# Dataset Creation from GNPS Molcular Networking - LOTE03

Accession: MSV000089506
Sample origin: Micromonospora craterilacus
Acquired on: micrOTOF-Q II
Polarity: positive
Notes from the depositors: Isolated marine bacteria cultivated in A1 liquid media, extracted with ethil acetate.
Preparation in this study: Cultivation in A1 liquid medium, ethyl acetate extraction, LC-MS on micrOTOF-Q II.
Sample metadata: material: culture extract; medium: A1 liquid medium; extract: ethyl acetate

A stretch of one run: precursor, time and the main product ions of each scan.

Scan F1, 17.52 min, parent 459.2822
strong (>30%): 170.1031 257.1645
medium (5-30%): 169.0872 171.1048 258.1632 273.2195 282.0982 294.1217 338.1856 379.2289 407.3045 457.2105 457.3553 459.2769

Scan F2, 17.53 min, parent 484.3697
strong (>30%): 413.3091 414.3132 431.3228
medium (5-30%): 287.1136 337.2573 408.2279 432.3194 449.3330 482.2488 484.3744
weak (<5%): 264.1675 319.2202 415.2932 433.3275

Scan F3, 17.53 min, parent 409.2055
strong (>30%): 266.1303
medium (5-30%): 267.1324 294.1258 295.1336 355.2617
weak (<5%): 349.1992 356.2692 391.2817

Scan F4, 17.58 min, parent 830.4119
strong (>30%): 428.2045 429.2148
medium (5-30%): 266.1194 356.1862 368.1726 369.1619 370.1626 381.2292 384.1840 409.1842 430.1977 450.3075 472.3232 629.2853

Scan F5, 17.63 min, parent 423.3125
strong (>30%): 105.0738 355.2681 373.2932 421.2986
medium (5-30%): 131.0849 295.1713 341.2433 344.1729 353.2458 369.2541 371.2639 387.2022 388.2959 389.2549

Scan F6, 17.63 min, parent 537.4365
strong (>30%): 456.3497 468.3532 474.3604 475.3664 486.3645 504.3721
medium (5-30%): 337.2434 355.2790 457.3525 469.3573 487.3756 499.4134 517.4121 522.3794

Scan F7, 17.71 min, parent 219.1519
strong (>30%): 91.0527 103.0514 105.0760 106.0304 106.0804 115.0655 117.0621 121.1026 125.0739
medium (5-30%): 104.0484 111.0288 118.0726 137.0509 144.0932

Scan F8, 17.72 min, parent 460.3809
strong (>30%): 344.2058 440.2646 442.3601 443.3620 458.1721 458.3594
medium (5-30%): 107.0816 111.0582 278.2188 302.1584 307.1400 413.1865 441.2720 443.2512

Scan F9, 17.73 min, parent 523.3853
strong (>30%): 469.3482 470.3500
medium (5-30%): 320.1393 337.2530 442.3665 460.3829 471.3629 484.4024 485.4066 487.3562 502.4099
weak (<5%): 319.2388 488.3647 503.4077

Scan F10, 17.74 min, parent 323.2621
strong (>30%): 271.2016 279.0980 289.2104 321.2394
medium (5-30%): 91.0484 97.0593 105.0655 121.1067 128.0530 147.1532 156.0860 264.1363 287.2016 308.1714

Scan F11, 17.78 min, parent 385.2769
strong (>30%): 109.0959 271.1459 366.2030 369.2353 385.2744
medium (5-30%): 268.1009 305.2344 315.1989 323.2483 326.1790 331.1859 366.7005 367.2647 368.1604

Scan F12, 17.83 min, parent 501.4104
strong (>30%): 483.3913 484.4180
medium (5-30%): 266.1940 281.1766 282.1799 289.1611 321.2732 346.1376 457.2052 483.0962 484.2575 485.3947 486.2809 499.2343

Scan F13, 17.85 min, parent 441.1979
strong (>30%): 423.1842 441.1996
medium (5-30%): 167.0630 382.1633 387.2669 405.1841 406.2121 424.2004
weak (<5%): 118.0656 304.0949 309.2715 364.1659 368.2571 407.2976

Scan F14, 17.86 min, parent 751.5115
strong (>30%): 751.5172
medium (5-30%): 146.0701 159.0708 395.2995 516.3879 517.4082 518.4064 534.4204 535.4228 731.5059 733.4579 734.4746 748.5473 749.5251

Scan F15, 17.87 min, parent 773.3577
strong (>30%): 358.1576 359.1601 571.2451
medium (5-30%): 271.1275 298.1322 299.1174 300.1331 340.1419 341.1500 360.1619 489.3169 557.3949 572.2376 573.2579

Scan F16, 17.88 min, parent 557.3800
strong (>30%): 337.2522 357.2171 502.3410 555.3506
medium (5-30%): 324.1562 325.1976 353.1763 355.1780 358.2304 405.2755 503.3330 538.2807 541.3922 554.3605

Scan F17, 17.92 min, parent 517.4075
strong (>30%): 483.3996 501.4119
medium (5-30%): 484.4034 499.3964 500.4034 502.4123 517.4048
weak (<5%): 105.0705 107.0895 128.1089 145.1372 339.2694 481.3862

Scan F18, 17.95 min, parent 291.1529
strong (>30%): 291.1501
medium (5-30%): 91.0476 115.0518
weak (<5%): 104.0514 106.0712 117.0719 127.0657 133.0677 155.0764 167.0827 232.0976 233.1198 259.1793 278.1157

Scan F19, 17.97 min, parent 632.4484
strong (>30%): 632.4452
medium (5-30%): 429.1538 613.2512 614.4507
weak (<5%): 283.1300 428.2256 431.1671 499.1899 579.4340 596.4424 614.2698 615.4342 616.4298 630.3375

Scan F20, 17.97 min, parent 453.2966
strong (>30%): 453.2975
medium (5-30%): 95.0418 108.0428 312.1777 319.1985 380.3348 398.2542 399.2580 414.2889 415.3116 416.2904 434.2429 436.1758 451.2651

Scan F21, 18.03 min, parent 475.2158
strong (>30%): 273.1071
medium (5-30%): 274.1063 275.1186 297.1367 298.1476 413.3068 428.2877 431.2555 432.2358 442.3439 456.3566 458.2273 472.3087 473.2816

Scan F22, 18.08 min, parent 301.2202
strong (>30%): 91.0542 95.0801 103.0532 105.0708 119.0828 131.0903 299.1928
medium (5-30%): 92.0602 97.0594 118.0699 121.1012 130.0807 283.1923 299.0854

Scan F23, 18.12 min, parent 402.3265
strong (>30%): 105.0664 109.0984 280.1469 281.1407 298.2231 304.2373 305.2329 321.2444 343.2201 358.2042 382.1779 383.2016 385.2127 400.2416

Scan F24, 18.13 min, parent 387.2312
strong (>30%): 91.0520 95.0814 97.0247 105.0768 107.0886 111.0392 292.1794 310.1747 351.2028 352.2083 369.2431 385.1820
medium (5-30%): 323.2361 341.1952

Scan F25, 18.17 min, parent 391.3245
strong (>30%): 93.0685 95.0835 268.1551 275.2086 285.2066 291.1573 293.2109 316.1236 327.2064 329.2293 355.2865 356.2920 357.2919 373.3245

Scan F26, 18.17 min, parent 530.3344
strong (>30%): 515.4010 530.3358
medium (5-30%): 95.0141 107.0819 286.1438 314.2720 327.1784 330.1569 430.1549 477.2317 494.2769 497.3711 527.3129 528.3099

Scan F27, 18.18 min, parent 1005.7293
strong (>30%): 514.3550 515.3586
medium (5-30%): 449.2525 449.3255 456.3367 492.4020 500.3692 516.3689 517.2811 528.3172 529.3217 530.3262 531.3414 693.2369

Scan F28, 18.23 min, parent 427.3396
strong (>30%): 355.2833 373.2997
medium (5-30%): 105.0669 107.0899 109.1038 337.2585 339.2723 356.2863 361.3152 362.3147 374.2878 391.3290 425.2466 425.3410

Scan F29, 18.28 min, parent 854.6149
strong (>30%): 428.3180 429.3250 464.3412 465.3445
medium (5-30%): 321.2580 322.2674 339.2754 340.2845 413.2709 430.3296 446.3341 447.3394 466.3404
weak (<5%): 448.3367

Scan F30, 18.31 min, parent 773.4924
strong (>30%): 556.3922 557.3984 773.4902
medium (5-30%): 440.3186 468.3493 469.3483 539.3840 540.3893 541.3615 558.3956
weak (<5%): 341.2479 342.2538 482.3625 559.4120
